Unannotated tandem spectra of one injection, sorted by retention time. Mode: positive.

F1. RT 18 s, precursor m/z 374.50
#mass/charge;rel. int.
71.036;61
73.032;18
88.062;55
88.068;16
90.061;19
105.086;14
177.043;100
179.039;80
181.038;29
232.047;11
285.040;15
285.049;15
338.054;12
340.049;12

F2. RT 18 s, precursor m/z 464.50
#mass/charge;rel. int.
71.034;15
88.063;15
177.041;100
179.041;87
181.036;29
230.046;16
232.047;21
283.048;28
285.044;39
287.046;22
336.047;23
338.046;37
340.051;26
342.042;15

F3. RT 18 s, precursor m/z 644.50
#mass/charge;rel. int.
177.041;62
179.036;37
285.040;38
287.044;28
336.052;37
337.051;24
338.049;100
339.051;45
340.044;80
342.044;26
391.056;51
393.041;41
444.057;35
446.051;39

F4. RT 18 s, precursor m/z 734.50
#mass/charge;rel. int.
285.044;37
336.050;61
338.046;100
340.044;84
340.049;74
342.044;37
391.050;43
393.047;44
444.054;46
446.051;52
448.043;28
448.049;33
497.056;27
499.055;31

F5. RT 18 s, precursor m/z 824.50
#mass/charge;rel. int.
338.052;41
340.044;30
391.050;37
393.052;33
444.054;71
446.051;88
448.043;44
497.053;86
499.055;100
501.052;71
503.055;29
550.063;36
552.057;42
605.058;36

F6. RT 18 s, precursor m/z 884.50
#mass/charge;rel. int.
445.057;42
446.051;54
472.551;45
499.061;50
551.060;67
552.060;100
553.055;100
554.057;80
555.054;50
604.067;38
605.065;59
606.065;63
607.059;64
608.067;46

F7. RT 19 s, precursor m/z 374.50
#mass/charge;rel. int.
71.036;42
73.032;19
88.063;41
90.058;15
105.088;12
177.043;100
179.038;79
181.036;24
230.044;10
232.040;10
283.055;13
285.042;17
287.046;15
338.049;13

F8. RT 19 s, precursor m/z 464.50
#mass/charge;rel. int.
71.036;16
88.062;25
177.041;100
179.039;93
181.036;30
230.042;14
232.042;24
283.052;26
285.044;44
287.039;24
336.050;18
338.049;38
340.051;27
342.044;14

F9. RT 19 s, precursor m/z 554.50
#mass/charge;rel. int.
71.034;29
177.043;81
179.038;66
283.050;37
285.047;75
287.044;48
336.045;49
338.046;100
339.040;42
340.041;76
391.047;35
393.041;32
393.052;32
446.048;29

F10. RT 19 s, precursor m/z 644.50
#mass/charge;rel. int.
177.044;27
179.038;32
283.050;25
285.044;44
287.046;29
336.052;28
337.046;23
338.052;100
339.046;57
340.046;68
391.056;31
392.049;24
393.050;41
446.060;33

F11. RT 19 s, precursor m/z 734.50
#mass/charge;rel. int.
283.050;21
285.047;30
287.041;22
336.052;61
338.046;100
340.046;81
342.042;40
391.053;53
393.047;49
395.046;26
444.054;55
446.051;51
448.046;34
499.055;25

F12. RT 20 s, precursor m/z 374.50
#mass/charge;rel. int.
71.034;41
73.035;15
88.060;39
90.060;16
105.091;12
177.041;100
179.039;98
181.038;31
232.042;12
283.050;14
285.044;20
287.044;12
338.054;15
340.049;12

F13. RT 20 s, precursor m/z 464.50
#mass/charge;rel. int.
71.037;21
88.062;22
177.041;92
179.039;100
181.034;27
230.042;21
232.045;22
234.043;12
283.045;25
285.047;43
287.046;26
336.052;19
338.046;34
340.046;30

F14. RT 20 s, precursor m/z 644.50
#mass/charge;rel. int.
177.046;23
179.036;27
283.045;23
285.047;40
287.041;28
336.052;31
337.056;26
338.046;100
339.048;41
340.044;59
391.050;33
393.050;35
444.057;22
446.048;29

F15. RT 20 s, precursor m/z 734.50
#mass/charge;rel. int.
285.044;33
336.050;67
338.046;100
340.044;85
342.044;41
389.053;23
391.050;62
393.047;57
395.046;26
444.054;52
446.051;57
448.046;35
448.052;36
499.055;26

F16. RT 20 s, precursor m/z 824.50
#mass/charge;rel. int.
391.050;39
393.050;33
444.060;87
446.051;90
448.052;41
497.053;80
497.069;69
499.061;100
501.055;71
503.055;30
550.060;41
551.060;45
552.060;42
605.069;32

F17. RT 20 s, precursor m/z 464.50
#mass/charge;rel. int.
88.062;22
177.043;100
179.039;96
181.036;29
232.042;21
283.050;24
285.052;36
287.044;24
287.048;22
336.050;18
338.049;26
338.054;23
340.044;20
340.049;22

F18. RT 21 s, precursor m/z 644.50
#mass/charge;rel. int.
177.043;53
179.038;46
285.049;57
287.041;40
336.052;34
337.054;28
338.046;100
339.046;41
340.044;77
391.050;47
392.055;30
393.050;47
444.057;42
446.048;42

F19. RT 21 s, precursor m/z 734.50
#mass/charge;rel. int.
283.048;24
285.044;35
336.052;61
338.046;100
340.044;79
342.044;40
391.053;55
393.050;55
444.054;54
446.054;56
448.046;35
448.052;40
497.056;26
499.055;29

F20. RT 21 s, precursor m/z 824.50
#mass/charge;rel. int.
338.049;35
391.047;36
393.052;37
444.057;74
446.057;72
448.052;52
495.055;29
497.059;82
499.052;100
501.052;60
550.067;33
551.060;33
552.057;47
605.069;28

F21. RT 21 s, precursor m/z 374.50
#mass/charge;rel. int.
71.036;60
73.034;24
88.062;51
90.061;18
105.089;18
177.039;100
179.038;93
181.038;28
232.042;14
283.050;14
285.042;17
287.048;13
338.049;19
340.049;18

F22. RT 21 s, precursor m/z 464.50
#mass/charge;rel. int.
71.034;18
88.060;25
177.043;98
179.041;100
181.034;36
230.044;16
232.038;19
234.041;16
283.043;21
285.049;40
287.046;27
336.047;15
338.052;33
340.044;33

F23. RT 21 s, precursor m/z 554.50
#mass/charge;rel. int.
71.036;30
177.043;73
179.039;63
181.032;32
283.050;41
285.047;81
287.039;37
336.052;41
338.049;100
339.051;36
340.049;91
342.042;41
391.056;41
393.047;49

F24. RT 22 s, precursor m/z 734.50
#mass/charge;rel. int.
283.048;23
285.047;30
287.044;23
336.050;59
338.046;100
340.046;90
342.044;39
391.050;59
393.050;59
395.046;26
444.054;57
446.051;61
448.049;44
499.055;30

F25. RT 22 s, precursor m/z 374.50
#mass/charge;rel. int.
71.036;61
73.032;18
88.062;57
90.060;17
105.089;11
177.041;100
179.039;95
181.038;27
230.046;10
232.036;11
283.057;10
285.042;23
287.039;11
338.052;15

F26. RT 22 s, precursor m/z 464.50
#mass/charge;rel. int.
71.036;19
88.062;25
177.044;88
179.038;100
181.034;26
196.065;13
230.042;15
232.040;23
283.045;21
285.047;41
287.036;21
336.052;15
338.046;27
340.046;25

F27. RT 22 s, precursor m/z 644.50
#mass/charge;rel. int.
177.043;41
179.038;34
285.042;59
287.041;39
336.052;35
337.049;28
338.046;100
339.046;57
340.046;80
342.039;30
391.053;51
393.050;60
444.051;30
446.060;34

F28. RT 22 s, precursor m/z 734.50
#mass/charge;rel. int.
283.045;27
285.044;35
336.050;71
338.046;100
340.044;89
342.039;42
391.047;62
393.047;59
395.043;29
444.054;63
446.051;60
448.049;46
497.056;25
499.055;33

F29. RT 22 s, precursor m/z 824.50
#mass/charge;rel. int.
338.049;49
340.046;40
391.050;55
393.050;47
444.051;90
446.045;80
448.046;50
497.059;73
499.055;100
501.055;68
551.060;35
552.060;45
554.050;32
605.055;36

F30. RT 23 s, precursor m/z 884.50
#mass/charge;rel. int.
445.048;45
446.051;52
472.548;51
473.548;44
499.058;50
551.053;64
551.066;66
552.060;100
553.055;93
554.060;83
555.047;51
605.062;47
606.062;48
607.059;48

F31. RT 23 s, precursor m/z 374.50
#mass/charge;rel. int.
71.034;48
73.030;19
88.062;41
90.057;17
105.088;13
177.043;89
179.038;100
181.032;27
181.040;27
230.044;12
232.045;13
283.050;19
285.044;16
338.044;16

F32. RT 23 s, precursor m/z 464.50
#mass/charge;rel. int.
88.063;16
177.043;100
179.039;94
181.038;27
230.044;19
232.040;21
232.049;21
283.048;26
285.044;43
287.039;29
336.052;21
338.046;43
340.044;31
342.047;17

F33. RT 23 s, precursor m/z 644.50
#mass/charge;rel. int.
177.043;41
179.038;42
285.047;51
287.041;31
336.047;39
337.046;28
338.044;100
339.051;51
340.049;89
391.050;43
392.052;31
393.050;52
444.060;30
446.051;36

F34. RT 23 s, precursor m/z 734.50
#mass/charge;rel. int.
285.044;29
336.050;58
338.046;100
340.044;82
342.042;39
391.050;59
393.047;53
395.046;25
444.051;52
446.051;56
448.049;37
497.059;25
499.055;28
501.052;23

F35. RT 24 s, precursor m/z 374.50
#mass/charge;rel. int.
71.034;54
73.031;19
88.063;56
90.057;19
105.089;13
177.041;100
179.038;88
181.036;34
230.044;14
232.042;13
283.055;11
285.044;16
287.046;14
338.049;12

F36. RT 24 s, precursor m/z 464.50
#mass/charge;rel. int.
71.034;18
88.060;20
177.043;100
179.036;90
181.036;35
196.063;16
232.040;23
283.048;21
285.047;43
287.041;30
336.050;17
338.046;31
338.057;32
340.041;23

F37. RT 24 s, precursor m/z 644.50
#mass/charge;rel. int.
177.044;43
179.039;56
283.043;35
285.044;50
287.041;46
336.052;38
338.052;100
339.046;46
340.046;83
391.053;44
393.050;51
444.054;33
446.045;44
448.049;29

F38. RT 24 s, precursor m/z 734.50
#mass/charge;rel. int.
285.044;31
336.050;58
338.046;100
340.044;85
342.039;35
391.050;65
393.044;61
395.043;26
444.054;56
446.051;60
448.046;44
497.056;29
499.052;36
501.048;26

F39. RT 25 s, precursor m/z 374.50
#mass/charge;rel. int.
71.034;55
73.034;20
88.063;59
90.057;16
105.089;19
177.042;91
179.039;100
181.034;25
230.044;12
232.049;12
283.047;11
285.047;15
338.049;14
340.048;11

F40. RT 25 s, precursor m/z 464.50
#mass/charge;rel. int.
71.033;13
88.061;23
105.089;10
177.040;100
179.039;97
181.038;34
230.048;14
232.042;21
283.052;23
285.044;36
287.043;28
336.049;17
338.046;33
340.038;22

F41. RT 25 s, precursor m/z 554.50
#mass/charge;rel. int.
177.040;65
179.037;71
232.040;25
283.045;37
285.042;68
287.036;45
336.052;51
338.046;100
339.048;38
340.041;71
342.039;35
391.050;38
393.044;35
446.057;30

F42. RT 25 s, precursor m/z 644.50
#mass/charge;rel. int.
177.040;38
179.037;41
285.044;49
287.046;38
336.055;34
337.051;29
338.046;100
339.045;57
340.046;84
391.050;41
392.046;28
393.047;48
444.057;28
446.048;33

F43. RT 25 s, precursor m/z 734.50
#mass/charge;rel. int.
285.044;31
336.049;55
338.046;100
340.043;88
342.041;38
389.052;21
391.047;51
393.047;46
395.046;25
444.051;46
446.048;48
448.046;31
497.056;23
499.055;25

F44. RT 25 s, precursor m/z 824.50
#mass/charge;rel. int.
338.046;41
340.046;29
391.047;50
393.049;45
444.057;100
446.048;92
448.043;50
497.065;82
499.048;86
501.048;60
503.045;28
550.060;30
551.066;28
552.060;32

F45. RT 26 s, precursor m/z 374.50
#mass/charge;rel. int.
71.036;45
73.032;18
88.061;45
90.058;14
105.086;14
177.039;94
179.039;100
181.034;29
194.068;11
232.045;14
283.048;15
285.049;17
338.044;12
338.057;16

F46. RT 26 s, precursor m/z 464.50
#mass/charge;rel. int.
71.036;16
88.063;20
177.044;88
179.039;100
181.036;28
230.046;14
232.038;19
283.048;26
285.045;40
287.041;28
336.050;16
338.049;31
340.052;27
342.039;13

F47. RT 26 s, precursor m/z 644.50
#mass/charge;rel. int.
177.039;43
179.039;36
285.045;50
287.041;28
336.047;29
337.049;28
338.047;100
339.048;60
340.044;76
342.047;26
391.053;46
393.050;33
444.052;30
446.058;39

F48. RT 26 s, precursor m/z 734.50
#mass/charge;rel. int.
285.045;34
336.050;62
338.047;100
340.044;89
342.042;46
389.056;25
391.053;65
393.050;61
395.041;25
395.046;28
444.055;54
446.052;58
448.050;41
499.056;25

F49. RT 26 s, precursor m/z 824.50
#mass/charge;rel. int.
338.047;32
340.044;32
391.059;35
393.053;35
444.058;78
446.049;88
448.053;52
497.050;74
497.063;87
499.052;100
501.046;65
551.060;34
552.051;47
605.063;34

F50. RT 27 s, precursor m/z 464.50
#mass/charge;rel. int.
71.037;15
88.063;16
177.042;100
179.037;92
181.034;33
232.046;23
234.034;12
283.047;33
285.047;42
287.043;27
336.049;16
338.046;29
340.046;28
342.039;14

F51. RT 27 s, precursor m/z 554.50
#mass/charge;rel. int.
177.042;71
179.035;69
283.045;42
285.044;63
287.036;38
287.053;32
336.044;40
338.051;100
339.040;37
340.048;94
342.046;33
391.050;31
393.049;33
446.048;29

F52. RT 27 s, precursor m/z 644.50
#mass/charge;rel. int.
177.040;39
179.037;35
285.047;50
287.041;33
336.049;38
338.049;100
339.048;55
340.043;88
391.055;50
392.049;31
393.044;43
444.063;30
446.045;44
448.043;30

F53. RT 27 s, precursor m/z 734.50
#mass/charge;rel. int.
285.044;38
336.049;62
338.049;100
340.046;88
342.041;43
391.050;65
393.049;58
444.054;62
446.051;69
446.057;56
448.049;49
499.051;31
499.058;30
501.051;28

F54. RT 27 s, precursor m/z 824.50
#mass/charge;rel. int.
338.049;42
391.052;36
393.052;36
444.054;65
446.051;64
448.052;46
497.059;80
499.055;100
501.051;72
503.055;32
550.063;35
552.063;49
605.062;40
607.062;33

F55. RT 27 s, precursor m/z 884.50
#mass/charge;rel. int.
444.051;53
445.050;54
446.051;72
447.049;47
472.550;46
499.058;54
551.063;65
552.063;100
553.055;94
554.053;79
555.057;53
605.062;49
606.065;55
607.058;50

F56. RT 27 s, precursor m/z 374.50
#mass/charge;rel. int.
71.035;49
73.032;14
88.061;46
90.059;16
105.088;13
177.044;91
179.039;100
181.036;30
232.040;16
234.042;14
283.045;14
285.049;21
336.052;13
338.046;22

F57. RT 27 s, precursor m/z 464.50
#mass/charge;rel. int.
71.037;13
88.063;24
177.042;100
179.039;80
181.034;27
230.048;15
232.042;22
283.047;24
285.044;44
287.036;22
336.049;16
338.048;31
340.046;25
342.036;12

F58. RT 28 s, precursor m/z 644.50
#mass/charge;rel. int.
177.042;35
179.039;37
285.046;51
287.050;22
336.047;29
337.046;27
338.046;100
339.048;44
340.041;56
391.052;33
393.049;40
444.051;31
446.051;29
448.046;23

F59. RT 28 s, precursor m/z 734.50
#mass/charge;rel. int.
285.046;30
336.044;36
336.054;50
338.046;100
340.043;83
342.041;33
391.052;51
393.049;46
444.051;51
444.057;51
446.048;61
446.054;57
448.049;40
499.054;35

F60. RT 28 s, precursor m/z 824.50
#mass/charge;rel. int.
338.051;40
340.048;39
391.055;43
442.059;36
444.054;100
446.045;62
448.043;41
497.055;53
499.054;67
501.054;49
550.056;36
551.062;47
552.046;52
605.061;42

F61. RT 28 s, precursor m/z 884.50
#mass/charge;rel. int.
445.053;44
446.051;46
471.551;38
499.064;43
551.052;72
552.056;98
553.057;100
554.060;78
555.056;51
605.068;61
606.061;59
607.065;66
608.049;41
608.063;38

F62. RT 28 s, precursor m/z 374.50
#mass/charge;rel. int.
71.035;60
73.033;21
88.063;50
90.059;21
105.088;15
177.040;100
179.037;97
181.032;27
230.042;12
232.034;12
283.052;11
285.039;21
338.054;13
340.043;14

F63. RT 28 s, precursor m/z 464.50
#mass/charge;rel. int.
71.035;17
88.061;14
177.038;91
179.037;100
181.036;32
230.046;15
232.044;22
283.045;25
285.042;42
287.038;30
336.047;20
338.049;34
340.048;31
391.052;16

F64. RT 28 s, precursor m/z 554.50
#mass/charge;rel. int.
177.040;77
179.039;64
181.034;27
283.045;43
285.042;73
287.041;52
336.055;48
338.043;100
339.048;32
340.046;89
342.044;36
391.047;34
393.047;36
446.054;26

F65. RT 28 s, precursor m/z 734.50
#mass/charge;rel. int.
283.047;24
285.044;31
336.049;65
338.046;100
340.043;83
342.041;39
391.052;59
393.047;57
395.046;29
444.051;54
446.051;56
448.046;42
497.056;25
499.051;29

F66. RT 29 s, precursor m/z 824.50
#mass/charge;rel. int.
338.043;45
340.048;28
391.050;51
393.055;44
442.053;28
444.054;96
446.051;100
448.046;52
497.056;90
499.055;90
501.058;62
503.049;28
552.060;44
605.058;28

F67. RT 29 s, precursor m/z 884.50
#mass/charge;rel. int.
444.057;51
445.050;53
446.057;62
473.547;44
499.061;64
551.056;75
552.057;100
553.061;96
554.053;94
555.053;56
605.058;66
606.058;65
607.062;70
608.053;56

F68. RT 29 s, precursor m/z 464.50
#mass/charge;rel. int.
71.035;14
88.061;21
105.088;10
177.040;100
179.037;92
181.034;30
230.042;16
232.042;22
283.047;17
285.044;35
287.048;18
336.049;15
338.051;26
340.051;19

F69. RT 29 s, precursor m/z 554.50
#mass/charge;rel. int.
177.037;49
177.042;81
179.039;65
283.050;34
285.042;71
287.041;45
336.047;37
336.052;44
336.060;39
338.046;100
338.051;87
340.033;42
340.041;77
340.051;65

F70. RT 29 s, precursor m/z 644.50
#mass/charge;rel. int.
177.042;28
179.039;37
285.044;54
287.038;28
336.047;31
337.046;26
338.046;100
339.050;46
340.048;78
342.041;26
391.047;39
393.049;47
444.054;38
446.051;27

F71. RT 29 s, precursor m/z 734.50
#mass/charge;rel. int.
285.044;33
336.049;61
338.046;100
340.043;91
342.039;39
342.044;38
391.050;60
393.046;57
395.040;26
444.051;54
446.048;60
448.049;40
497.056;25
499.054;31

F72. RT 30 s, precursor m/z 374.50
#mass/charge;rel. int.
71.037;47
73.034;16
88.060;50
90.061;12
105.086;11
177.043;100
177.056;14
179.041;92
181.032;23
283.048;13
283.059;10
285.042;16
338.052;13
340.039;11

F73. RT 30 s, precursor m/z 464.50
#mass/charge;rel. int.
71.035;15
88.063;21
177.041;100
179.038;93
181.038;34
230.044;19
232.040;20
283.040;19
283.052;26
285.045;39
287.041;28
336.047;16
338.054;35
340.046;27

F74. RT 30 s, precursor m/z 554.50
#mass/charge;rel. int.
177.041;58
179.038;71
232.043;26
283.050;36
285.049;62
287.044;43
336.055;49
338.049;100
340.049;70
342.042;33
391.053;30
393.047;25
395.049;27
446.045;30

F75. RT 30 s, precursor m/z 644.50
#mass/charge;rel. int.
177.041;34
179.036;30
285.042;51
287.044;30
336.052;33
337.049;28
338.046;100
339.048;40
340.046;85
342.039;26
391.045;42
393.044;35
444.058;27
446.051;39

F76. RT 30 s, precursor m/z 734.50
#mass/charge;rel. int.
285.045;36
287.041;24
336.050;61
338.046;100
340.044;83
342.042;42
391.050;54
393.047;52
395.043;25
444.055;47
446.051;53
448.049;33
499.052;26
501.052;22

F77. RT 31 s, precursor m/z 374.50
#mass/charge;rel. int.
71.036;57
73.033;20
88.063;64
90.060;28
105.088;18
124.037;12
177.043;100
179.039;85
179.051;17
181.038;26
232.038;12
232.047;12
285.042;16
338.038;15

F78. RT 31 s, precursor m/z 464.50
#mass/charge;rel. int.
71.037;16
88.062;28
177.039;100
179.039;96
181.034;29
230.042;15
232.042;19
283.045;26
285.044;41
287.043;26
336.050;17
338.046;33
340.038;27
340.049;27

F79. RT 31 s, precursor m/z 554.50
#mass/charge;rel. int.
71.036;38
177.043;64
179.039;75
283.043;36
283.052;32
285.044;75
287.041;41
336.050;52
338.049;100
339.048;33
340.038;60
340.046;86
391.047;44
393.052;34

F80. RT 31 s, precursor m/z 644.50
#mass/charge;rel. int.
177.039;37
179.038;35
283.047;35
285.044;58
287.039;36
336.047;35
338.046;100
339.048;35
340.043;68
342.044;30
391.058;32
393.052;41
444.051;23
446.045;27

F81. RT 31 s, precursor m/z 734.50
#mass/charge;rel. int.
285.044;28
336.052;61
338.046;100
340.046;89
342.044;41
391.050;66
393.049;59
395.049;26
444.054;63
446.054;63
448.046;38
448.052;40
499.055;29
501.051;26

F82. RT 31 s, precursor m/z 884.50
#mass/charge;rel. int.
445.047;50
446.048;63
447.046;47
472.553;44
499.048;53
551.062;69
552.053;100
553.054;100
554.053;85
555.053;48
579.557;44
605.058;62
606.065;69
607.062;61

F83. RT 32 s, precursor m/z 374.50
#mass/charge;rel. int.
71.036;49
73.030;16
88.063;57
90.060;20
105.089;17
124.035;11
177.042;100
179.037;79
179.053;13
181.036;26
283.047;14
285.039;16
287.048;12
338.048;19

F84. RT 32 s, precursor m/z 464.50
#mass/charge;rel. int.
88.062;24
177.041;100
177.044;97
179.039;95
181.032;28
181.036;30
283.045;25
283.052;23
285.046;38
287.038;25
287.048;23
338.046;30
338.054;35
340.048;27

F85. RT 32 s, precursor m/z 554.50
#mass/charge;rel. int.
177.039;68
179.039;59
181.036;25
283.047;33
285.042;60
286.043;25
287.038;38
336.044;41
338.046;100
339.043;25
340.041;70
391.055;30
393.052;36
446.045;28

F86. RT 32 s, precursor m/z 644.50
#mass/charge;rel. int.
177.041;32
179.036;28
285.049;42
287.046;24
336.049;35
337.046;24
338.046;100
339.048;46
340.046;84
342.046;23
391.049;43
393.049;40
444.060;27
446.051;34

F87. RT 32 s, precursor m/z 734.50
#mass/charge;rel. int.
283.047;29
285.044;39
287.041;28
336.049;62
338.046;100
340.043;84
342.041;41
391.049;53
393.046;50
444.054;50
446.051;53
448.049;38
499.051;29
501.051;26

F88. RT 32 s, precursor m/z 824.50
#mass/charge;rel. int.
336.052;35
338.046;54
340.043;38
391.049;61
393.046;53
442.056;43
444.051;100
446.054;95
448.049;60
497.055;89
499.051;92
501.051;73
550.056;29
552.059;35

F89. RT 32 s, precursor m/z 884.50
#mass/charge;rel. int.
446.048;67
551.049;56
551.062;73
552.056;100
553.054;90
553.067;70
554.043;63
554.053;79
554.063;77
605.051;58
605.061;62
606.061;72
607.051;58
607.058;65

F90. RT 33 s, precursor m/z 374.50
#mass/charge;rel. int.
71.036;59
73.033;21
88.062;63
90.058;19
105.091;18
177.041;100
179.038;96
181.038;29
230.046;14
283.045;14
283.055;14
285.047;18
338.046;15
340.054;14

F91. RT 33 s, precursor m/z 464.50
#mass/charge;rel. int.
71.037;14
88.062;21
177.043;94
179.038;100
179.049;18
181.034;28
230.044;13
232.047;18
283.052;22
285.042;34
287.044;29
336.050;19
338.052;24
340.049;23

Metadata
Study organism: Water
Study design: Inter-laboratory trial for non-target analysis of passive sampler extracts from a drinking water treatment plant. Extracts from source river water and treated drinking water (2 or 4 day exposure), a procedural blank and internal standards were analysed by many laboratories with a pre-defined and an in-house LC-HRMS method.
Run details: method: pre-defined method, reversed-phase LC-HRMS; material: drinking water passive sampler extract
